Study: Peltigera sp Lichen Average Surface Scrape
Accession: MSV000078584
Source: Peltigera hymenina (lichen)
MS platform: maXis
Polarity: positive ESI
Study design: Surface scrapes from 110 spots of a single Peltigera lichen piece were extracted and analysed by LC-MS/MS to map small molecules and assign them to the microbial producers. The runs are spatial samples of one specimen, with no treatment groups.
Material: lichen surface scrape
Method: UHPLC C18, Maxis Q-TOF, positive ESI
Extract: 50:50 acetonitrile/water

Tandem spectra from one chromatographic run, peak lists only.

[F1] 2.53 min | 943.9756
Mz:133.980 y:7, Mz:594.889 y:7, Mz:761.883 y:9, Mz:787.174 y:9,
Mz:791.838 y:9, Mz:806.710 y:11, Mz:814.206 y:10, Mz:841.787 y:6,
Mz:878.726 y:11, Mz:943.985 y:100

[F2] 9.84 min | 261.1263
Mz:90.994 y:67, Mz:93.912 y:87, Mz:105.071 y:70, Mz:109.064 y:76,
Mz:123.077 y:80, Mz:135.946 y:83, Mz:143.996 y:63, Mz:156.922 y:72,
Mz:157.164 y:74, Mz:162.052 y:81, Mz:172.084 y:87, Mz:175.010 y:93,
Mz:179.041 y:80, Mz:188.164 y:89, Mz:199.181 y:83, Mz:204.065 y:87,
Mz:208.033 y:78, Mz:225.160 y:100, Mz:232.051 y:91, Mz:241.060 y:74,
Mz:259.110 y:80

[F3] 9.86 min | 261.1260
Mz:77.028 y:2, Mz:91.100 y:4, Mz:92.104 y:3, Mz:123.081 y:3,
Mz:123.869 y:3, Mz:130.933 y:3, Mz:136.108 y:3, Mz:142.155 y:3,
Mz:143.170 y:3, Mz:145.171 y:4, Mz:159.086 y:3, Mz:159.835 y:3,
Mz:164.933 y:3, Mz:168.976 y:3, Mz:177.099 y:3, Mz:178.862 y:4,
Mz:182.124 y:3, Mz:185.888 y:3, Mz:189.164 y:3, Mz:191.000 y:3,
Mz:199.977 y:3, Mz:215.073 y:3, Mz:216.972 y:3, Mz:219.955 y:3,
Mz:227.222 y:2, Mz:244.925 y:4, Mz:259.094 y:3, Mz:261.129 y:100

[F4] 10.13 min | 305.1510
Mz:72.884 y:42, Mz:130.049 y:47, Mz:154.118 y:53, Mz:157.102 y:63,
Mz:162.963 y:51, Mz:170.033 y:53, Mz:179.892 y:63, Mz:183.063 y:64,
Mz:200.076 y:43, Mz:206.872 y:69, Mz:209.042 y:48, Mz:214.928 y:45,
Mz:230.133 y:51, Mz:237.872 y:57, Mz:254.068 y:59, Mz:261.021 y:49,
Mz:262.847 y:59, Mz:263.002 y:59, Mz:263.900 y:53, Mz:272.072 y:46,
Mz:280.881 y:51, Mz:281.910 y:53, Mz:282.047 y:64, Mz:285.117 y:100,
Mz:285.177 y:47, Mz:297.832 y:48, Mz:303.112 y:53, Mz:303.240 y:46

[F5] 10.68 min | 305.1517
Mz:95.935 y:7, Mz:102.883 y:7, Mz:110.974 y:6, Mz:121.910 y:8,
Mz:144.893 y:6, Mz:146.110 y:8, Mz:162.907 y:7, Mz:185.962 y:8,
Mz:201.121 y:5, Mz:210.977 y:9, Mz:216.082 y:6, Mz:218.226 y:8,
Mz:233.129 y:7, Mz:237.875 y:11, Mz:241.762 y:8, Mz:246.070 y:6,
Mz:259.134 y:7, Mz:260.092 y:5, Mz:263.897 y:5, Mz:265.001 y:7,
Mz:270.083 y:8, Mz:271.908 y:7, Mz:281.846 y:7, Mz:281.917 y:11,
Mz:286.139 y:6, Mz:289.157 y:9, Mz:303.145 y:6, Mz:305.155 y:100

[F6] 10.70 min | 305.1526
Mz:121.105 y:5, Mz:125.095 y:6, Mz:139.952 y:7, Mz:147.125 y:7,
Mz:185.119 y:5, Mz:187.163 y:6, Mz:189.145 y:5, Mz:190.041 y:5,
Mz:194.060 y:5, Mz:194.202 y:7, Mz:198.974 y:5, Mz:219.091 y:5,
Mz:219.170 y:5, Mz:220.017 y:5, Mz:237.099 y:5, Mz:245.796 y:6,
Mz:245.898 y:9, Mz:264.981 y:5, Mz:281.908 y:5, Mz:285.033 y:5,
Mz:285.285 y:5, Mz:289.198 y:5, Mz:294.909 y:6, Mz:299.283 y:5,
Mz:300.917 y:7, Mz:303.012 y:11, Mz:303.116 y:6, Mz:305.156 y:100

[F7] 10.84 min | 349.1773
Mz:162.017 y:71, Mz:167.108 y:73, Mz:185.118 y:80, Mz:189.877 y:73,
Mz:217.071 y:87, Mz:224.050 y:78, Mz:242.148 y:93, Mz:254.835 y:78,
Mz:258.061 y:84, Mz:262.034 y:78, Mz:269.327 y:91, Mz:270.089 y:65,
Mz:282.896 y:64, Mz:284.717 y:82, Mz:296.147 y:84, Mz:298.109 y:75,
Mz:307.083 y:71, Mz:311.121 y:100, Mz:316.204 y:82, Mz:331.294 y:78,
Mz:333.014 y:64, Mz:342.837 y:75, Mz:347.052 y:65, Mz:347.096 y:71,
Mz:347.163 y:76, Mz:347.235 y:78, Mz:347.297 y:62

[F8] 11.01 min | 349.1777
Mz:150.890 y:6, Mz:151.076 y:11, Mz:188.095 y:6, Mz:189.129 y:6,
Mz:212.200 y:8, Mz:235.126 y:7, Mz:279.129 y:7, Mz:283.114 y:6,
Mz:288.751 y:6, Mz:289.133 y:6, Mz:302.881 y:10, Mz:306.850 y:6,
Mz:309.256 y:6, Mz:330.270 y:8, Mz:347.141 y:7, Mz:347.307 y:6,
Mz:349.182 y:100

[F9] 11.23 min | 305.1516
Mz:83.026 y:72, Mz:115.131 y:100, Mz:135.855 y:68, Mz:139.992 y:57,
Mz:143.867 y:68, Mz:152.103 y:88, Mz:167.085 y:84, Mz:178.030 y:67,
Mz:182.996 y:71, Mz:194.946 y:59, Mz:209.978 y:62, Mz:217.277 y:90,
Mz:227.061 y:65, Mz:227.880 y:70, Mz:233.789 y:70, Mz:241.855 y:59,
Mz:255.825 y:59, Mz:259.056 y:78, Mz:261.159 y:65, Mz:264.059 y:62,
Mz:272.841 y:67, Mz:281.918 y:71, Mz:286.918 y:81, Mz:288.281 y:65,
Mz:297.135 y:61, Mz:302.234 y:77, Mz:303.075 y:57, Mz:303.245 y:71

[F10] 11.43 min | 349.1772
Mz:68.055 y:79, Mz:129.971 y:84, Mz:167.152 y:85, Mz:207.941 y:82,
Mz:231.127 y:91, Mz:249.076 y:88, Mz:257.873 y:81, Mz:260.038 y:100,
Mz:266.953 y:84, Mz:274.886 y:81, Mz:287.288 y:79, Mz:288.200 y:85,
Mz:289.136 y:97, Mz:292.123 y:94, Mz:295.175 y:78, Mz:297.131 y:81,
Mz:297.186 y:91, Mz:307.178 y:81, Mz:307.383 y:90, Mz:307.830 y:88,
Mz:312.021 y:91, Mz:318.996 y:87, Mz:329.659 y:82, Mz:330.972 y:90,
Mz:338.148 y:82, Mz:347.136 y:82, Mz:347.182 y:88, Mz:347.224 y:84

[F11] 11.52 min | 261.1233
Mz:58.046 y:58, Mz:66.076 y:68, Mz:111.144 y:78, Mz:115.959 y:60,
Mz:139.861 y:68, Mz:161.058 y:69, Mz:172.874 y:74, Mz:173.820 y:100,
Mz:174.869 y:86, Mz:178.892 y:68, Mz:185.902 y:57, Mz:202.074 y:65,
Mz:203.806 y:77, Mz:204.054 y:71, Mz:207.821 y:63, Mz:213.204 y:62,
Mz:215.109 y:85, Mz:215.994 y:66, Mz:217.864 y:69, Mz:222.056 y:71,
Mz:222.151 y:57, Mz:236.016 y:62, Mz:239.074 y:86, Mz:239.943 y:68,
Mz:250.987 y:62, Mz:254.042 y:62, Mz:259.122 y:68

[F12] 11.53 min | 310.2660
Mz:70.001 y:74, Mz:141.890 y:75, Mz:183.077 y:66, Mz:191.105 y:94,
Mz:218.873 y:100, Mz:232.889 y:87, Mz:235.997 y:74, Mz:251.180 y:79,
Mz:253.177 y:87, Mz:267.098 y:87, Mz:271.127 y:87, Mz:286.915 y:75,
Mz:307.272 y:75, Mz:308.170 y:77

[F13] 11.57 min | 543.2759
Mz:111.081 y:18, Mz:163.034 y:12, Mz:166.122 y:11, Mz:194.112 y:29,
Mz:204.096 y:14, Mz:256.129 y:16, Mz:267.176 y:12, Mz:271.176 y:11,
Mz:296.166 y:12, Mz:402.211 y:12, Mz:438.214 y:11, Mz:446.730 y:26,
Mz:447.227 y:28, Mz:480.292 y:10, Mz:485.756 y:12, Mz:486.747 y:16,
Mz:494.769 y:11, Mz:498.245 y:13, Mz:499.001 y:11, Mz:499.476 y:13,
Mz:521.279 y:13, Mz:526.271 y:14, Mz:529.301 y:11, Mz:529.779 y:16,
Mz:534.774 y:15, Mz:535.271 y:30, Mz:535.774 y:27, Mz:543.283 y:100

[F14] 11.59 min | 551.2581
Mz:273.121 y:19, Mz:305.144 y:13, Mz:310.275 y:12, Mz:314.886 y:13,
Mz:329.138 y:12, Mz:344.661 y:15, Mz:349.161 y:15, Mz:360.404 y:12,
Mz:394.102 y:12, Mz:399.187 y:11, Mz:408.692 y:12, Mz:415.204 y:19,
Mz:437.189 y:12, Mz:441.452 y:13, Mz:447.718 y:16, Mz:466.148 y:15,
Mz:470.705 y:13, Mz:493.472 y:13, Mz:495.257 y:11, Mz:502.751 y:15,
Mz:505.741 y:11, Mz:507.802 y:11, Mz:514.543 y:11, Mz:542.744 y:12,
Mz:544.285 y:26, Mz:544.761 y:12, Mz:545.287 y:18, Mz:551.266 y:100

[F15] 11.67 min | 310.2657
Mz:98.974 y:49, Mz:122.887 y:46, Mz:133.932 y:49, Mz:133.969 y:48,
Mz:147.120 y:57, Mz:158.906 y:51, Mz:165.130 y:100, Mz:181.199 y:50,
Mz:222.937 y:44, Mz:224.134 y:43, Mz:231.097 y:63, Mz:237.016 y:67,
Mz:250.164 y:46, Mz:250.867 y:49, Mz:259.089 y:57, Mz:263.134 y:56,
Mz:269.145 y:50, Mz:276.998 y:46, Mz:279.126 y:65, Mz:281.939 y:63,
Mz:286.929 y:61, Mz:291.130 y:49, Mz:291.205 y:51, Mz:303.127 y:44,
Mz:307.181 y:67, Mz:308.166 y:62, Mz:308.204 y:49

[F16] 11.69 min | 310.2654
Mz:92.860 y:5, Mz:106.944 y:7, Mz:107.957 y:4, Mz:177.028 y:5,
Mz:177.131 y:5, Mz:207.176 y:6, Mz:214.172 y:5, Mz:220.117 y:5,
Mz:225.052 y:5, Mz:230.885 y:5, Mz:237.893 y:5, Mz:241.078 y:5,
Mz:247.042 y:5, Mz:252.126 y:7, Mz:267.043 y:5, Mz:270.914 y:5,
Mz:271.055 y:5, Mz:271.130 y:5, Mz:275.199 y:5, Mz:277.158 y:5,
Mz:289.790 y:5, Mz:292.204 y:4, Mz:292.303 y:5, Mz:298.842 y:6,
Mz:303.072 y:6, Mz:308.093 y:6, Mz:308.176 y:5, Mz:310.270 y:100

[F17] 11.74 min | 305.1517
Mz:49.907 y:45, Mz:87.998 y:51, Mz:100.990 y:53, Mz:122.105 y:43,
Mz:123.119 y:45, Mz:143.065 y:40, Mz:151.042 y:50, Mz:190.005 y:48,
Mz:191.873 y:39, Mz:209.900 y:51, Mz:221.901 y:48, Mz:238.895 y:38,
Mz:245.884 y:37, Mz:250.243 y:45, Mz:253.845 y:41, Mz:254.092 y:59,
Mz:256.260 y:82, Mz:261.175 y:38, Mz:263.913 y:57, Mz:268.258 y:68,
Mz:270.914 y:44, Mz:272.150 y:50, Mz:273.064 y:39, Mz:280.869 y:41,
Mz:281.922 y:55, Mz:286.263 y:100, Mz:289.099 y:59, Mz:303.128 y:53

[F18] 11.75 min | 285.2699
Mz:106.081 y:79, Mz:133.090 y:68, Mz:137.157 y:55, Mz:142.892 y:68,
Mz:152.870 y:62, Mz:177.115 y:64, Mz:200.056 y:82, Mz:207.875 y:61,
Mz:214.201 y:47, Mz:223.157 y:49, Mz:226.257 y:55, Mz:231.148 y:55,
Mz:231.996 y:47, Mz:259.867 y:61, Mz:263.897 y:56, Mz:268.262 y:91,
Mz:269.262 y:62, Mz:270.274 y:100, Mz:283.190 y:56

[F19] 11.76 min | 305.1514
Mz:117.069 y:35, Mz:131.088 y:42, Mz:169.193 y:48, Mz:190.865 y:38,
Mz:203.031 y:38, Mz:203.184 y:44, Mz:205.067 y:32, Mz:206.077 y:34,
Mz:208.884 y:38, Mz:213.125 y:33, Mz:219.105 y:32, Mz:219.896 y:33,
Mz:224.888 y:32, Mz:235.166 y:39, Mz:240.285 y:36, Mz:247.099 y:40,
Mz:252.091 y:47, Mz:254.928 y:38, Mz:255.029 y:32, Mz:256.262 y:100,
Mz:260.982 y:33, Mz:261.111 y:50, Mz:270.216 y:38, Mz:280.158 y:58,
Mz:281.906 y:33, Mz:290.153 y:38, Mz:300.002 y:34, Mz:303.162 y:39

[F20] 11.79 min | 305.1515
Mz:55.965 y:45, Mz:74.917 y:48, Mz:118.084 y:44, Mz:120.084 y:46,
Mz:160.102 y:40, Mz:161.096 y:45, Mz:175.076 y:43, Mz:225.889 y:62,
Mz:236.073 y:38, Mz:242.136 y:41, Mz:256.260 y:100, Mz:257.268 y:64,
Mz:258.270 y:36, Mz:259.028 y:49, Mz:263.897 y:42, Mz:263.952 y:69,
Mz:275.153 y:56, Mz:276.886 y:41, Mz:285.076 y:49, Mz:285.877 y:47,
Mz:285.924 y:47, Mz:287.798 y:41, Mz:296.085 y:54

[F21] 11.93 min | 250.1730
Mz:107.026 y:44, Mz:109.106 y:62, Mz:111.886 y:47, Mz:126.052 y:68,
Mz:141.021 y:54, Mz:157.102 y:57, Mz:159.118 y:54, Mz:161.099 y:59,
Mz:164.078 y:62, Mz:177.097 y:48, Mz:179.076 y:51, Mz:184.188 y:54,
Mz:186.100 y:67, Mz:190.926 y:49, Mz:192.925 y:100, Mz:202.094 y:46,
Mz:202.131 y:63, Mz:206.895 y:47, Mz:208.946 y:62, Mz:226.048 y:65,
Mz:226.948 y:63, Mz:228.085 y:73, Mz:230.091 y:53, Mz:237.151 y:59

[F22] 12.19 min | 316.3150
Mz:50.957 y:27, Mz:84.906 y:24, Mz:106.086 y:28, Mz:121.105 y:37,
Mz:137.907 y:25, Mz:144.084 y:27, Mz:167.005 y:25, Mz:208.875 y:30,
Mz:210.894 y:28, Mz:211.203 y:32, Mz:220.933 y:25, Mz:228.189 y:30,
Mz:232.770 y:25, Mz:241.972 y:28, Mz:255.071 y:24, Mz:256.092 y:24,
Mz:260.173 y:23, Mz:264.272 y:24, Mz:268.264 y:28, Mz:280.351 y:27,
Mz:282.278 y:27, Mz:288.058 y:29, Mz:291.154 y:25, Mz:291.898 y:26,
Mz:292.109 y:23, Mz:300.290 y:100, Mz:301.286 y:27, Mz:314.310 y:40

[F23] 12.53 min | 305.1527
Mz:106.112 y:69, Mz:139.976 y:78, Mz:153.077 y:100, Mz:154.122 y:84,
Mz:167.942 y:80, Mz:168.095 y:67, Mz:172.866 y:73, Mz:181.119 y:82,
Mz:186.804 y:65, Mz:189.159 y:67, Mz:208.962 y:87, Mz:220.874 y:64,
Mz:222.142 y:87, Mz:227.880 y:78, Mz:237.881 y:80, Mz:238.244 y:93,
Mz:243.933 y:84, Mz:245.892 y:64, Mz:254.874 y:78, Mz:262.189 y:80,
Mz:264.891 y:100, Mz:265.254 y:64, Mz:280.104 y:64, Mz:285.238 y:82,
Mz:289.188 y:71, Mz:294.072 y:75, Mz:303.124 y:71, Mz:303.193 y:67

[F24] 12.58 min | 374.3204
Mz:62.065 y:3, Mz:91.058 y:5, Mz:99.111 y:5, Mz:109.099 y:6,
Mz:151.995 y:4, Mz:167.082 y:5, Mz:170.124 y:4, Mz:183.031 y:4,
Mz:185.116 y:4, Mz:187.924 y:3, Mz:225.082 y:4, Mz:228.162 y:4,
Mz:240.998 y:4, Mz:250.996 y:4, Mz:255.119 y:4, Mz:255.231 y:95,
Mz:256.232 y:24, Mz:257.237 y:3, Mz:271.878 y:3, Mz:288.004 y:3,
Mz:299.203 y:3, Mz:311.164 y:5, Mz:321.122 y:3, Mz:354.279 y:3,
Mz:357.064 y:3, Mz:374.323 y:100

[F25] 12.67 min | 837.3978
Mz:130.035 y:6, Mz:239.160 y:7, Mz:288.916 y:8, Mz:325.107 y:9,
Mz:353.825 y:8, Mz:382.165 y:7, Mz:460.095 y:9, Mz:513.302 y:7,
Mz:514.296 y:5, Mz:529.155 y:6, Mz:546.882 y:7, Mz:552.070 y:9,
Mz:601.304 y:6, Mz:657.066 y:7, Mz:675.359 y:14, Mz:676.368 y:5,
Mz:683.114 y:7, Mz:715.859 y:8, Mz:737.702 y:7, Mz:770.234 y:9,
Mz:803.186 y:7, Mz:834.883 y:9, Mz:837.405 y:100

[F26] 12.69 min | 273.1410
Mz:51.977 y:75, Mz:72.886 y:79, Mz:121.034 y:70, Mz:127.079 y:82,
Mz:128.951 y:77, Mz:143.106 y:81, Mz:149.033 y:77, Mz:159.850 y:95,
Mz:197.847 y:77, Mz:200.949 y:100, Mz:207.867 y:61, Mz:211.973 y:74,
Mz:223.056 y:86, Mz:225.220 y:65, Mz:233.962 y:63, Mz:236.866 y:93,
Mz:243.184 y:91, Mz:246.148 y:65, Mz:252.936 y:68, Mz:254.941 y:63,
Mz:271.181 y:79, Mz:271.252 y:72

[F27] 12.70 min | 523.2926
Mz:235.979 y:3, Mz:273.090 y:3, Mz:273.145 y:100, Mz:274.148 y:26,
Mz:275.147 y:5, Mz:291.157 y:18

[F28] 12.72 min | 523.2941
Mz:273.146 y:100, Mz:274.147 y:21, Mz:275.150 y:5, Mz:291.156 y:13,
Mz:292.164 y:5, Mz:523.297 y:4

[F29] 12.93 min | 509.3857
Mz:159.119 y:10, Mz:197.033 y:10, Mz:226.968 y:10, Mz:239.120 y:10,
Mz:240.856 y:10, Mz:261.140 y:11, Mz:270.753 y:10, Mz:278.953 y:10,
Mz:354.994 y:9, Mz:360.714 y:9, Mz:407.134 y:13, Mz:409.130 y:9,
Mz:410.770 y:10, Mz:411.117 y:28, Mz:412.131 y:13, Mz:437.417 y:9,
Mz:443.256 y:11, Mz:453.139 y:30, Mz:458.074 y:9, Mz:463.110 y:9,
Mz:469.298 y:10, Mz:471.146 y:28, Mz:472.151 y:14, Mz:500.112 y:10,
Mz:504.037 y:9, Mz:507.075 y:9, Mz:507.370 y:13, Mz:509.393 y:100

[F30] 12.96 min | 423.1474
Mz:159.081 y:33, Mz:161.078 y:33, Mz:167.075 y:36, Mz:172.105 y:32,
Mz:173.081 y:32, Mz:174.088 y:39, Mz:200.107 y:34, Mz:206.100 y:33,
Mz:210.108 y:39, Mz:211.087 y:39, Mz:213.100 y:50, Mz:216.126 y:34,
Mz:225.100 y:48, Mz:226.078 y:35, Mz:234.825 y:32, Mz:242.140 y:55,
Mz:253.095 y:39, Mz:254.066 y:32, Mz:258.999 y:36, Mz:286.134 y:100,
Mz:307.995 y:40, Mz:309.044 y:44, Mz:363.079 y:37, Mz:363.116 y:34,
Mz:365.360 y:37, Mz:383.892 y:33, Mz:390.920 y:35, Mz:420.244 y:34
